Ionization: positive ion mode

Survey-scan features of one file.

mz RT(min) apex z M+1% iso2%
143.969 10.91 2.3e1 - - -
430.898 10.93 1.2e1 - - -
111.522 10.93 1.8e1 - - -
469.247 10.94 2.7e1 - - -
184.997 10.94 2.3e1 - - -
241.892 10.94 1.6e1 - - -
101.077 10.94 1.0e1 - - -
487.265 10.95 5.5e1 - - -
259.210 10.95 1.0e1 - - -
521.295 10.95 9.1e0 - - -
527.253 10.97 3.4e1 - - -
142.969 10.98 1.0e1 - - -
469.258 10.99 2.6e1 - - -
559.191 10.99 2.3e1 - - -
528.260 10.99 1.3e1 - - -
334.263 11.00 5.6e1 - - -
128.958 11.00 2.7e1 - - -
113.019 11.01 1.2e1 - - -
130.974 11.02 1.8e1 - - -
278.234 11.03 2.7e1 - - -
102.098 11.04 1.4e1 - - -
139.992 11.06 3.0e1 - - -
561.194 11.06 1.9e1 - - -
115.969 11.06 1.7e1 - - -
113.971 11.07 4.5e1 - - -
110.023 11.07 3.2e1 - - -
337.284 11.08 3.1e1 - - -
143.965 11.08 2.4e1 - - -
186.964 11.09 2.3e1 - - -
506.266 11.09 1.7e1 - - -
487.260 11.09 4.8e1 - - -
577.291 11.09 2.1e1 - - -
561.278 11.11 4.2e1 - - -
111.524 11.11 2.2e1 - - -
112.522 11.11 1.3e1 - - -
169.991 11.11 1.1e1 - - -
287.635 11.13 1.2e1 - - -
596.311 11.14 3.0e1 - - -
155.004 11.14 1.9e1 - - -
115.971 11.16 1.8e1 - - -
632.205 11.17 3.0e1 - - -
111.528 11.17 2.3e1 - - -
130.974 11.17 1.9e1 - - -
111.988 11.17 1.3e1 - - -
622.281 11.18 1.1e1 - - -
982.531 11.18 9.1e0 - - -
632.213 11.19 2.3e1 - - -
542.332 11.19 1.7e1 - - -
633.217 11.20 3.7e1 - - -
143.963 11.20 2.1e1 - - -
143.001 11.20 8.7e0 - - -
115.968 11.20 2.2e1 - - -
288.642 11.20 1.6e1 - - -
601.270 11.20 1.3e1 - - -
101.074 11.23 1.2e1 - - -
524.309 11.25 2.3e1 - - -
143.969 11.25 2.0e1 - - -
701.382 11.25 8.5e0 - - -
114.021 11.25 8.1e0 - - -
537.321 11.25 4.4e1 - - -
497.315 11.25 3.2e1 - - -
141.007 11.25 9.6e0 - - -
482.342 11.26 2.8e1 - - -
619.267 11.26 1.6e1 - - -
334.256 11.27 5.8e1 - - -
527.251 11.27 3.5e1 - - -
461.206 11.27 1.2e1 - - -
337.288 11.28 5.1e1 - - -
559.199 11.28 2.5e1 - - -
130.970 11.28 1.6e1 - - -
229.056 11.29 1.4e1 - - -
532.374 11.30 2.1e1 - - -
261.231 11.31 1.9e1 - - -
560.192 11.31 1.8e1 - - -
581.306 11.31 1.1e1 - - -
111.525 11.31 2.5e1 - - -
112.521 11.31 1.4e1 - - -
566.231 11.31 1.1e1 - - -
489.261 11.32 3.6e1 - - -
982.564 11.32 1.8e1 - - -
577.227 11.32 1.2e1 - - -
488.262 11.33 4.4e1 - - -
983.555 11.33 9.1e0 - - -
113.019 11.34 1.4e1 - - -
115.969 11.35 2.0e1 - - -
159.982 11.35 8.5e0 - - -
529.256 11.36 2.2e1 - - -
488.270 11.36 4.6e1 - - -
634.204 11.36 1.3e1 - - -
494.326 11.37 1.1e1 - - -
413.229 11.37 9.1e0 - - -
507.282 11.38 4.6e1 - - -
534.224 11.38 1.1e1 - - -
525.786 11.38 8.3e0 - - -
527.256 11.39 2.7e1 - - -
102.095 11.39 1.4e1 - - -
412.221 11.40 3.8e1 - - -
632.217 11.40 2.7e1 - - -
619.248 11.40 2.5e1 - - -
240.108 11.40 2.0e1 - - -
